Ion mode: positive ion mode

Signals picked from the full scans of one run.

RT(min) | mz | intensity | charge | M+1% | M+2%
3.83 | 177.058 | 2.7e1 | - | - | -
3.83 | 388.358 | 1.6e1 | - | - | -
3.83 | 339.549 | 1.3e1 | - | - | -
3.84 | 651.117 | 1.1e1 | - | - | -
3.85 | 1217.251 | 2.0e1 | - | - | -
3.86 | 407.179 | 2.1e1 | - | - | -
3.87 | 592.128 | 5.8e1 | 1 | 42 | -
3.87 | 1762.385 | 1.3e1 | - | - | -
3.88 | 591.621 | 3.3e1 | - | - | -
3.88 | 130.973 | 2.3e1 | - | - | -
3.88 | 556.241 | 1.3e1 | - | - | -
3.91 | 635.116 | 2.0e1 | - | - | -
3.92 | 667.102 | 3.5e1 | - | - | -
3.92 | 1276.255 | 4.0e1 | - | - | -
3.92 | 754.085 | 2.4e1 | - | - | -
3.93 | 627.162 | 4.2e1 | - | - | -
3.93 | 349.150 | 2.0e1 | - | - | -
3.94 | 333.043 | 2.7e1 | - | - | -
3.96 | 115.970 | 1.1e1 | - | - | -
3.97 | 113.966 | 4.9e1 | - | - | -
3.97 | 758.227 | 2.9e1 | - | - | -
3.97 | 325.150 | 3.4e1 | - | - | -
3.97 | 186.962 | 1.7e1 | - | - | -
3.98 | 422.172 | 4.1e1 | - | - | -
3.98 | 130.970 | 2.6e1 | - | - | -
3.98 | 158.010 | 1.9e1 | - | - | -
4.02 | 442.137 | 5.0e1 | - | - | -
4.02 | 185.991 | 1.0e1 | - | - | -
4.03 | 128.954 | 3.2e1 | - | - | -
4.03 | 102.092 | 2.1e1 | - | - | -
4.04 | 452.227 | 6.1e1 | - | - | -
4.04 | 619.086 | 5.4e1 | 1 | 28 | -
4.04 | 664.078 | 5.3e1 | - | - | -
4.04 | 665.087 | 5.2e1 | - | - | -
4.04 | 584.131 | 2.4e1 | - | - | -
4.06 | 1748.385 | 5.4e1 | - | - | -
4.06 | 569.625 | 3.2e1 | - | - | -
4.07 | 1522.309 | 2.8e1 | - | - | -
4.08 | 959.128 | 3.5e1 | - | - | -
4.08 | 1298.234 | 2.3e1 | - | - | -
4.08 | 729.218 | 1.3e1 | - | - | -
4.08 | 434.025 | 6.1e1 | - | - | -
4.08 | 733.065 | 3.8e1 | - | - | -
4.08 | 293.073 | 3.3e1 | - | - | -
4.08 | 478.571 | 2.3e1 | - | - | -
4.10 | 322.180 | 5.8e1 | - | - | -
4.11 | 595.163 | 4.8e1 | - | - | -
4.11 | 113.967 | 4.3e1 | - | - | -
4.11 | 169.053 | 2.2e1 | - | - | -
4.11 | 481.104 | 2.1e1 | - | - | -
4.12 | 151.041 | 4.8e1 | - | - | -
4.14 | 903.141 | 1.0e1 | - | - | -
4.14 | 593.140 | 3.4e1 | - | - | -
4.14 | 102.094 | 2.0e1 | - | - | -
4.15 | 1747.384 | 3.0e1 | - | - | -
4.15 | 618.571 | 1.6e1 | - | - | -
4.16 | 664.076 | 4.4e1 | - | - | -
4.16 | 727.207 | 1.0e1 | - | - | -
4.17 | 665.085 | 3.0e1 | 1 | 43 | -
4.17 | 1746.350 | 2.7e1 | - | - | -
4.17 | 502.024 | 1.1e1 | - | - | -
4.18 | 130.972 | 2.4e1 | - | - | -
4.19 | 186.958 | 1.5e1 | - | - | -
4.19 | 580.146 | 1.3e1 | - | - | -
4.19 | 159.105 | 4.1e1 | - | - | -
4.19 | 484.246 | 1.7e1 | - | - | -
4.20 | 1212.223 | 1.3e1 | - | - | -
4.21 | 634.234 | 6.0e1 | - | - | -
4.21 | 177.060 | 3.0e1 | - | - | -
4.21 | 330.258 | 1.9e1 | - | - | -
4.21 | 649.096 | 1.7e1 | - | - | -
4.21 | 609.143 | 1.1e1 | - | - | -
4.22 | 757.235 | 3.4e1 | - | - | -
4.22 | 655.194 | 2.0e1 | - | - | -
4.22 | 185.982 | 1.3e1 | - | - | -
4.23 | 186.962 | 1.7e1 | - | - | -
4.24 | 102.097 | 1.6e1 | - | - | -
4.25 | 452.233 | 1.2e1 | - | - | -
4.25 | 112.016 | 1.1e1 | - | - | -
4.27 | 449.112 | 5.3e1 | - | - | -
4.27 | 618.151 | 2.5e1 | - | - | -
4.27 | 523.236 | 1.1e1 | - | - | -
4.28 | 1245.269 | 4.0e1 | - | - | -
4.28 | 1213.295 | 3.2e1 | - | - | -
4.28 | 638.289 | 1.0e1 | - | - | -
4.29 | 633.133 | 4.1e1 | - | - | -
4.29 | 529.054 | 3.7e1 | - | - | -
4.29 | 1211.307 | 2.3e1 | - | - | -
4.30 | 536.247 | 1.5e1 | - | - | -
4.31 | 158.965 | 5.8e1 | - | - | -
4.32 | 581.159 | 1.8e1 | - | - | -
4.33 | 339.084 | 4.1e1 | - | - | -
4.33 | 111.019 | 2.7e1 | - | - | -
4.33 | 155.003 | 2.2e1 | - | - | -
4.34 | 158.005 | 1.6e1 | - | - | -
4.34 | 112.020 | 1.2e1 | - | - | -
4.34 | 359.236 | 1.2e1 | - | - | -
4.34 | 111.987 | 1.1e1 | - | - | -
4.35 | 608.959 | 2.0e1 | - | - | -
4.35 | 128.954 | 4.1e1 | - | - | -
4.35 | 332.222 | 1.9e1 | - | - | -
4.36 | 130.970 | 2.7e1 | - | - | -
4.36 | 158.008 | 1.3e1 | - | - | -
4.36 | 656.277 | 1.2e1 | - | - | -
4.38 | 337.064 | 5.7e1 | - | - | -
4.38 | 406.062 | 4.8e1 | - | - | -
4.38 | 105.035 | 3.8e1 | - | - | -
4.39 | 202.092 | 3.9e1 | - | - | -
4.39 | 1513.399 | 3.3e1 | - | - | -
4.39 | 147.048 | 1.9e1 | - | - | -
4.41 | 1302.273 | 3.8e1 | - | - | -
4.41 | 843.128 | 2.5e1 | - | - | -
4.41 | 340.054 | 2.4e1 | - | - | -
4.41 | 1412.384 | 5.9e1 | - | - | -
4.41 | 841.135 | 5.6e1 | - | - | -
4.41 | 647.158 | 4.5e1 | - | - | -
4.42 | 663.145 | 1.9e1 | - | - | -
4.43 | 421.071 | 2.1e1 | 2 | 35 | -
4.43 | 177.055 | 2.0e1 | - | - | -
4.45 | 577.157 | 4.5e1 | - | - | -
4.46 | 158.003 | 1.2e1 | - | - | -
4.46 | 736.764 | 5.2e1 | - | - | -
4.46 | 468.242 | 3.8e1 | - | - | -
4.46 | 581.168 | 2.7e1 | - | - | -
4.48 | 100.508 | 1.1e1 | - | - | -
4.49 | 193.093 | 1.1e1 | - | - | -
4.50 | 374.235 | 5.1e1 | - | - | -
4.50 | 155.005 | 3.0e1 | - | - | -
4.52 | 594.165 | 1.9e1 | - | - | -
4.52 | 566.157 | 2.9e1 | - | - | -
4.52 | 777.079 | 2.3e1 | - | - | -
4.52 | 699.153 | 2.2e1 | - | - | -
4.52 | 235.186 | 1.5e1 | - | - | -
4.52 | 114.969 | 1.3e1 | - | - | -
4.53 | 130.969 | 2.8e1 | - | - | -
4.54 | 112.018 | 1.3e1 | - | - | -
4.56 | 186.959 | 2.1e1 | - | - | -
4.57 | 535.204 | 1.1e1 | - | - | -
4.58 | 130.972 | 3.9e1 | - | - | -
4.59 | 114.973 | 1.1e1 | - | - | -
4.60 | 316.226 | 2.7e1 | - | - | -
4.61 | 363.148 | 3.1e1 | - | - | -
4.61 | 110.019 | 1.7e1 | - | - | -
4.62 | 163.137 | 4.6e1 | - | - | -
4.62 | 581.151 | 4.2e1 | - | - | -
4.62 | 482.250 | 1.3e1 | - | - | -
4.62 | 177.066 | 1.0e1 | - | - | -
4.63 | 611.169 | 5.4e1 | - | - | -
4.63 | 356.240 | 4.3e1 | - | - | -
4.64 | 179.078 | 1.1e1 | - | - | -
4.67 | 578.170 | 3.7e1 | - | - | -
4.67 | 789.224 | 3.6e1 | - | - | -
4.67 | 615.045 | 3.0e1 | - | - | -
4.67 | 110.024 | 1.3e1 | - | - | -
4.67 | 100.511 | 1.1e1 | - | - | -
4.68 | 158.003 | 1.2e1 | - | - | -
4.69 | 540.262 | 5.8e1 | - | - | -
4.70 | 565.156 | 2.7e1 | - | - | -
4.71 | 584.245 | 3.2e1 | - | - | -
4.72 | 557.169 | 3.6e1 | - | - | -
4.72 | 568.244 | 2.5e1 | - | - | -
4.74 | 831.252 | 4.3e1 | - | - | -
4.74 | 340.089 | 3.6e1 | - | - | -
4.74 | 736.401 | 1.4e1 | - | - | -
4.74 | 110.019 | 1.2e1 | - | - | -
4.75 | 111.021 | 3.3e1 | - | - | -
4.77 | 112.020 | 1.5e1 | - | - | -
4.77 | 707.265 | 1.0e1 | - | - | -
4.79 | 158.009 | 2.1e1 | - | - | -
4.80 | 186.961 | 2.6e1 | - | - | -
4.80 | 201.016 | 1.1e1 | - | - | -
4.81 | 758.364 | 3.5e1 | - | - | -
4.81 | 761.387 | 1.3e1 | - | - | -
4.82 | 758.709 | 2.9e1 | - | - | -
4.83 | 165.058 | 3.9e1 | - | - | -
4.83 | 817.223 | 2.0e1 | - | - | -
4.83 | 112.017 | 1.3e1 | - | - | -
4.84 | 624.289 | 5.1e1 | - | - | -
4.84 | 1134.203 | 4.4e1 | - | - | -
4.84 | 827.685 | 3.5e1 | - | - | -
4.84 | 428.082 | 3.5e1 | - | - | -
4.84 | 1655.389 | 3.0e1 | - | - | -
4.85 | 799.665 | 2.3e1 | - | - | -
4.85 | 1293.357 | 5.9e1 | - | - | -
4.85 | 854.154 | 5.0e1 | - | - | -
4.85 | 799.196 | 3.4e1 | - | - | -
4.85 | 1624.346 | 3.4e1 | 1 | 138 | -
4.86 | 793.218 | 4.5e1 | - | - | -
4.86 | 1596.367 | 3.1e1 | - | - | -
4.86 | 797.160 | 2.1e1 | - | - | -
4.86 | 820.214 | 1.5e1 | - | - | -
4.87 | 565.152 | 2.7e1 | - | - | -
4.88 | 1594.341 | 5.5e1 | - | - | -
4.88 | 1263.368 | 3.7e1 | - | - | -
4.88 | 790.203 | 1.4e1 | - | - | -
4.88 | 814.177 | 1.3e1 | - | - | -
4.89 | 648.091 | 5.2e1 | - | - | -
4.89 | 797.671 | 4.3e1 | - | - | -
4.89 | 341.145 | 2.4e1 | - | - | -
4.90 | 111.019 | 3.1e1 | - | - | -
4.90 | 946.301 | 1.2e1 | - | - | -
4.90 | 625.182 | 4.4e1 | - | - | -
4.90 | 729.364 | 1.6e1 | - | - | -
4.90 | 641.192 | 1.3e1 | - | - | -
4.93 | 111.983 | 1.1e1 | - | - | -
4.94 | 225.080 | 4.1e1 | - | - | -
4.96 | 581.167 | 4.1e1 | - | - | -
4.96 | 331.160 | 5.2e1 | - | - | -
4.96 | 394.211 | 1.6e1 | - | - | -
4.97 | 495.148 | 4.4e1 | - | - | -
4.98 | 113.966 | 5.6e1 | - | - | -
4.98 | 100.511 | 1.3e1 | - | - | -
4.98 | 111.980 | 1.1e1 | - | - | -
4.99 | 102.093 | 2.6e1 | - | - | -
5.00 | 201.015 | 1.3e1 | - | - | -
5.01 | 510.243 | 5.3e1 | - | - | -
5.01 | 795.425 | 1.3e1 | - | - | -
5.02 | 207.109 | 3.5e1 | - | - | -
5.02 | 112.020 | 1.6e1 | - | - | -
5.03 | 638.198 | 4.5e1 | - | - | -
5.03 | 649.257 | 4.1e1 | - | - | -
5.03 | 734.138 | 2.5e1 | - | - | -
5.04 | 331.092 | 4.2e1 | - | - | -
5.04 | 596.299 | 1.3e1 | - | - | -
5.04 | 782.116 | 1.1e1 | - | - | -
5.05 | 493.143 | 3.7e1 | - | - | -
5.05 | 102.095 | 2.1e1 | - | - | -
5.05 | 110.020 | 1.6e1 | - | - | -
5.06 | 706.311 | 1.5e1 | - | - | -
5.06 | 787.227 | 1.1e1 | - | - | -
5.07 | 559.173 | 3.6e1 | - | - | -
5.07 | 111.986 | 1.5e1 | - | - | -
5.08 | 689.215 | 2.1e1 | - | - | -
5.08 | 182.987 | 1.3e1 | - | - | -
5.09 | 537.270 | 1.0e1 | - | - | -
5.11 | 443.242 | 1.3e1 | - | - | -
5.12 | 110.023 | 1.7e1 | - | - | -
5.12 | 351.071 | 1.7e1 | - | - | -
5.12 | 158.009 | 1.6e1 | - | - | -
5.12 | 553.261 | 1.2e1 | - | - | -
5.12 | 114.973 | 1.0e1 | - | - | -
5.13 | 128.955 | 3.2e1 | - | - | -
5.13 | 788.209 | 2.0e1 | - | - | -
5.14 | 191.146 | 2.5e1 | - | - | -
5.14 | 186.957 | 2.1e1 | - | - | -
5.15 | 130.970 | 3.1e1 | - | - | -
5.15 | 100.513 | 1.3e1 | - | - | -
5.15 | 825.129 | 1.2e1 | - | - | -
5.16 | 185.994 | 1.2e1 | - | - | -
5.18 | 201.016 | 1.6e1 | - | - | -
5.18 | 433.131 | 2.6e1 | - | - | -
5.18 | 655.179 | 2.3e1 | - | - | -
5.19 | 451.149 | 1.0e1 | - | - | -
5.20 | 341.147 | 3.6e1 | - | - | -
5.21 | 655.201 | 3.0e1 | - | - | -
5.21 | 102.096 | 1.8e1 | - | - | -
5.21 | 112.963 | 1.0e1 | - | - | -
5.22 | 550.250 | 5.4e1 | - | - | -
5.22 | 191.148 | 3.6e1 | - | - | -
5.23 | 401.164 | 3.4e1 | - | - | -
5.23 | 112.017 | 1.6e1 | - | - | -
5.23 | 110.020 | 1.1e1 | - | - | -
5.23 | 209.159 | 4.1e1 | - | - | -
5.23 | 105.035 | 3.8e1 | - | - | -
5.23 | 123.045 | 3.6e1 | - | - | -
5.23 | 761.264 | 2.4e1 | - | - | -
5.24 | 383.161 | 1.6e1 | - | - | -
5.25 | 130.969 | 3.5e1 | - | - | -
5.25 | 186.961 | 2.3e1 | - | - | -
5.25 | 110.020 | 1.1e1 | - | - | -
5.26 | 102.093 | 2.2e1 | - | - | -
5.27 | 100.509 | 1.4e1 | - | - | -
5.28 | 158.008 | 1.2e1 | - | - | -
5.29 | 592.059 | 4.7e1 | - | - | -
5.29 | 633.094 | 3.0e1 | - | - | -
5.29 | 522.244 | 4.2e1 | - | - | -
5.29 | 1530.307 | 3.3e1 | - | - | -
5.29 | 593.071 | 2.1e1 | - | - | -
5.29 | 610.062 | 1.4e1 | - | - | -
5.30 | 830.206 | 4.6e1 | - | - | -
5.30 | 469.046 | 2.4e1 | - | - | -
5.30 | 758.202 | 1.9e1 | - | - | -
5.30 | 493.792 | 1.9e1 | - | - | -
5.31 | 956.233 | 2.2e1 | - | - | -
5.31 | 510.147 | 1.5e1 | - | - | -
5.31 | 185.984 | 1.1e1 | - | - | -
5.32 | 507.119 | 3.5e1 | - | - | -
5.33 | 821.234 | 2.1e1 | - | - | -
5.34 | 416.274 | 3.7e1 | - | - | -
5.34 | 801.232 | 3.0e1 | - | - | -
5.34 | 508.119 | 2.1e1 | - | - | -
5.34 | 948.456 | 1.2e1 | - | - | -
5.35 | 393.196 | 5.0e1 | - | - | -
5.35 | 137.098 | 3.5e1 | - | - | -
5.36 | 128.956 | 3.9e1 | - | - | -
5.36 | 266.069 | 1.9e1 | - | - | -
5.36 | 588.086 | 1.4e1 | - | - | -
5.37 | 520.242 | 5.4e1 | - | - | -
5.37 | 182.987 | 1.6e1 | - | - | -
5.38 | 139.977 | 1.1e1 | - | - | -
5.39 | 130.972 | 3.3e1 | - | - | -
5.39 | 867.269 | 1.7e1 | - | - | -
5.39 | 158.008 | 2.0e1 | - | - | -
5.39 | 479.123 | 1.6e1 | - | - | -
5.39 | 115.970 | 1.4e1 | - | - | -
5.40 | 155.001 | 2.9e1 | - | - | -
5.40 | 836.290 | 2.6e1 | - | - | -
5.40 | 114.077 | 1.3e1 | - | - | -
5.41 | 449.119 | 1.6e1 | - | - | -
5.44 | 158.003 | 1.4e1 | - | - | -
5.45 | 102.093 | 2.4e1 | - | - | -
5.45 | 772.217 | 2.0e1 | - | - | -
5.47 | 100.508 | 1.6e1 | - | - | -
5.49 | 130.968 | 3.8e1 | - | - | -
5.49 | 185.986 | 1.7e1 | - | - | -
5.49 | 846.232 | 1.1e1 | - | - | -
5.51 | 546.061 | 1.5e1 | - | - | -
5.51 | 114.973 | 1.2e1 | - | - | -
5.51 | 159.970 | 1.1e1 | - | - | -
5.52 | 285.175 | 3.7e1 | - | - | -
5.52 | 681.214 | 1.3e1 | - | - | -
5.53 | 495.157 | 4.6e1 | - | - | -
5.53 | 711.198 | 2.4e1 | - | - | -
5.53 | 447.230 | 2.3e1 | - | - | -
5.53 | 692.239 | 2.3e1 | - | - | -
5.53 | 761.225 | 1.7e1 | - | - | -
5.53 | 718.273 | 1.3e1 | - | - | -
5.55 | 201.014 | 1.8e1 | - | - | -
5.55 | 817.288 | 1.0e1 | - | - | -
5.56 | 613.327 | 1.9e1 | - | - | -
5.56 | 835.275 | 5.1e1 | - | - | -
5.56 | 557.171 | 5.0e1 | - | - | -
5.56 | 596.295 | 1.6e1 | - | - | -
5.56 | 115.967 | 1.2e1 | - | - | -
5.57 | 666.234 | 4.1e1 | - | - | -
5.57 | 128.954 | 3.7e1 | - | - | -
5.57 | 182.981 | 2.4e1 | - | - | -
5.58 | 595.305 | 4.4e1 | - | - | -
5.58 | 317.253 | 3.3e1 | - | - | -
5.58 | 110.021 | 1.9e1 | - | - | -
5.61 | 112.019 | 2.2e1 | - | - | -
5.61 | 182.985 | 2.1e1 | - | - | -
5.61 | 100.512 | 1.7e1 | - | - | -
5.63 | 468.242 | 2.8e1 | - | - | -
5.63 | 401.171 | 2.6e1 | - | - | -
5.64 | 155.002 | 2.9e1 | - | - | -
5.64 | 600.324 | 2.3e1 | - | - | -
5.65 | 519.259 | 1.7e1 | - | - | -
5.65 | 159.967 | 1.2e1 | - | - | -
5.65 | 177.059 | 1.0e1 | - | - | -
5.66 | 249.127 | 1.6e1 | - | - | -
5.68 | 568.182 | 3.4e1 | - | - | -
5.68 | 800.246 | 1.2e1 | - | - | -
5.69 | 739.187 | 2.5e1 | - | - | -
5.69 | 405.132 | 2.4e1 | - | - | -
5.70 | 659.181 | 5.9e1 | - | - | -
5.70 | 112.018 | 2.3e1 | - | - | -
5.71 | 671.209 | 2.4e1 | - | - | -
5.71 | 796.334 | 1.0e1 | - | - | -
5.72 | 768.308 | 2.3e1 | - | - | -
5.72 | 114.968 | 1.3e1 | - | - | -
5.72 | 186.963 | 2.5e1 | - | - | -
5.73 | 579.142 | 5.2e1 | - | - | -
5.73 | 115.966 | 1.1e1 | - | - | -
5.77 | 413.050 | 5.8e1 | - | - | -
5.77 | 100.512 | 1.4e1 | - | - | -
5.78 | 330.081 | 3.9e1 | - | - | -
5.78 | 493.147 | 2.8e1 | - | - | -
5.78 | 128.956 | 4.2e1 | - | - | -
5.79 | 1429.226 | 3.2e1 | - | - | -
5.81 | 985.073 | 1.6e1 | - | - | -
5.82 | 407.173 | 3.1e1 | - | - | -
5.83 | 219.109 | 5.7e1 | - | - | -
5.83 | 360.164 | 1.8e1 | - | - | -
5.84 | 227.032 | 2.4e1 | - | - | -
5.88 | 329.993 | 5.9e1 | - | - | -
5.88 | 233.994 | 2.7e1 | - | - | -
5.89 | 237.966 | 5.4e1 | - | - | -
5.89 | 139.043 | 4.6e1 | - | - | -
5.89 | 111.985 | 1.4e1 | - | - | -
5.89 | 775.218 | 3.5e1 | - | - | -
5.90 | 102.095 | 1.9e1 | - | - | -
5.91 | 401.140 | 2.1e1 | - | - | -
5.91 | 1029.315 | 1.2e1 | - | - | -
5.92 | 515.252 | 2.9e1 | - | - | -
5.93 | 341.145 | 3.5e1 | - | - | -
5.94 | 358.147 | 3.2e1 | - | - | -
5.94 | 158.006 | 2.1e1 | - | - | -
5.95 | 185.989 | 1.5e1 | - | - | -
5.96 | 111.021 | 5.0e1 | - | - | -
5.96 | 201.015 | 1.7e1 | - | - | -
5.97 | 100.509 | 1.3e1 | - | - | -
5.98 | 112.018 | 2.6e1 | - | - | -
5.98 | 742.208 | 1.6e1 | - | - | -
6.03 | 115.969 | 1.6e1 | - | - | -
6.04 | 110.022 | 1.7e1 | - | - | -
6.05 | 775.220 | 6.0e1 | - | - | -
6.05 | 469.117 | 5.8e1 | - | - | -
6.05 | 631.180 | 3.8e1 | - | - | -
6.05 | 102.091 | 2.4e1 | - | - | -
